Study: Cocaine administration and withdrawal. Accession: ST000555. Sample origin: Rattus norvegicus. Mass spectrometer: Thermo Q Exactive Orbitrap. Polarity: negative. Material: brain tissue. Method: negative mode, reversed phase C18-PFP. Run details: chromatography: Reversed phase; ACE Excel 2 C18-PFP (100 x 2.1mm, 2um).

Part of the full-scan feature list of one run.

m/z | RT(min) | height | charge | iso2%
356.0 | 0.53 | 8.5e3 | - | -
291.1 | 0.53 | 7.7e3 | 1 | -
298.0 | 0.55 | 3.0e4 | - | -
304.1 | 0.55 | 2.3e4 | - | -
340.1 | 0.55 | 1.7e4 | - | -
430.1 | 0.55 | 8.9e3 | - | -
237.1 | 0.55 | 5.9e3 | - | -
185.0 | 0.55 | 3.8e4 | - | -
167.0 | 0.55 | 2.8e4 | 1 | -
205.0 | 0.55 | 2.4e4 | - | -
400.9 | 0.55 | 2.4e4 | 1 | -
419.0 | 0.55 | 1.6e4 | - | -
127.0 | 0.55 | 1.1e4 | - | -
191.0 | 0.55 | 9.3e3 | - | -
489.9 | 0.55 | 8.9e3 | - | -
371.0 | 0.55 | 8.3e3 | - | -
383.0 | 0.55 | 6.5e3 | - | -
353.0 | 0.55 | 6.3e3 | - | -
148.4 | 0.55 | 6.2e3 | - | -
579.0 | 0.56 | 2.0e4 | 1 | -
445.1 | 0.56 | 6.7e3 | - | -
283.0 | 0.57 | 1.7e4 | - | -
236.1 | 0.58 | 1.1e4 | - | -
153.0 | 0.58 | 9.1e3 | - | -
284.0 | 0.58 | 6.4e3 | - | -
560.0 | 0.58 | 3.8e4 | - | -
387.0 | 0.58 | 3.0e4 | - | -
552.6 | 0.58 | 2.6e4 | - | -
569.6 | 0.58 | 1.4e4 | 1 | -
139.0 | 0.58 | 1.2e4 | - | -
169.0 | 0.58 | 8.4e3 | - | -
98.2 | 0.58 | 7.8e3 | - | -
631.9 | 0.58 | 6.3e3 | - | -
177.0 | 0.59 | 3.3e4 | - | -
472.0 | 0.59 | 3.1e4 | - | -
199.1 | 0.59 | 3.0e4 | - | -
372.0 | 0.59 | 2.8e4 | - | -
99.0 | 0.59 | 2.6e4 | - | -
129.0 | 0.59 | 2.5e4 | - | -
161.1 | 0.59 | 2.2e4 | - | -
273.0 | 0.59 | 1.7e4 | - | -
103.0 | 0.59 | 1.3e4 | - | -
326.9 | 0.59 | 1.2e4 | - | -
341.0 | 0.59 | 1.1e4 | - | -
130.0 | 0.59 | 9.8e3 | - | -
673.0 | 0.59 | 9.4e3 | - | -
344.0 | 0.59 | 9.0e3 | - | -
155.1 | 0.59 | 8.8e3 | - | -
699.8 | 0.59 | 6.6e3 | - | -
551.9 | 0.59 | 6.3e3 | - | -
319.2 | 0.59 | 5.7e3 | - | -
574.7 | 0.60 | 3.3e4 | - | -
812.8 | 0.60 | 3.3e4 | 1 | -
433.8 | 0.60 | 3.2e4 | - | -
246.1 | 0.60 | 2.7e4 | - | -
671.6 | 0.60 | 2.7e4 | - | -
229.1 | 0.60 | 2.2e4 | - | -
255.1 | 0.60 | 1.9e4 | - | -
844.7 | 0.60 | 1.1e4 | - | -
693.8 | 0.60 | 1.1e4 | - | -
453.9 | 0.60 | 8.9e3 | - | -
446.9 | 0.60 | 7.2e3 | - | -
322.0 | 0.60 | 5.6e3 | - | -
715.7 | 0.60 | 3.4e4 | - | -
757.8 | 0.60 | 3.4e4 | - | -
996.7 | 0.60 | 3.2e4 | - | -
616.9 | 0.60 | 2.6e4 | - | -
580.9 | 0.60 | 2.4e4 | - | -
592.0 | 0.60 | 2.3e4 | - | -
617.8 | 0.60 | 2.2e4 | - | -
856.7 | 0.60 | 1.7e4 | - | -
679.9 | 0.60 | 1.7e4 | - | -
777.5 | 0.60 | 1.6e4 | - | -
873.1 | 0.60 | 1.6e4 | - | -
634.1 | 0.60 | 1.6e4 | - | -
680.8 | 0.60 | 1.3e4 | - | -
917.1 | 0.60 | 1.1e4 | - | -
423.0 | 0.60 | 1.0e4 | - | -
954.8 | 0.60 | 9.6e3 | - | -
290.1 | 0.60 | 9.0e3 | - | -
786.0 | 0.60 | 8.6e3 | - | -
85.0 | 0.60 | 7.6e3 | - | -
162.1 | 0.60 | 6.1e3 | - | -
793.9 | 0.61 | 3.9e4 | - | -
463.2 | 0.61 | 3.6e4 | - | -
128.0 | 0.61 | 3.6e4 | - | -
980.9 | 0.61 | 3.6e4 | - | -
604.0 | 0.61 | 3.5e4 | - | -
659.8 | 0.61 | 3.4e4 | 1 | -
132.0 | 0.61 | 3.3e4 | - | -
788.0 | 0.61 | 3.3e4 | - | -
793.0 | 0.61 | 3.3e4 | - | -
885.9 | 0.61 | 3.2e4 | - | -
799.8 | 0.61 | 3.1e4 | - | -
260.1 | 0.61 | 3.1e4 | - | -
928.9 | 0.61 | 2.9e4 | - | -
701.9 | 0.61 | 2.9e4 | 1 | -
610.9 | 0.61 | 2.8e4 | - | -
895.9 | 0.61 | 2.8e4 | - | -
829.9 | 0.61 | 2.8e4 | - | -
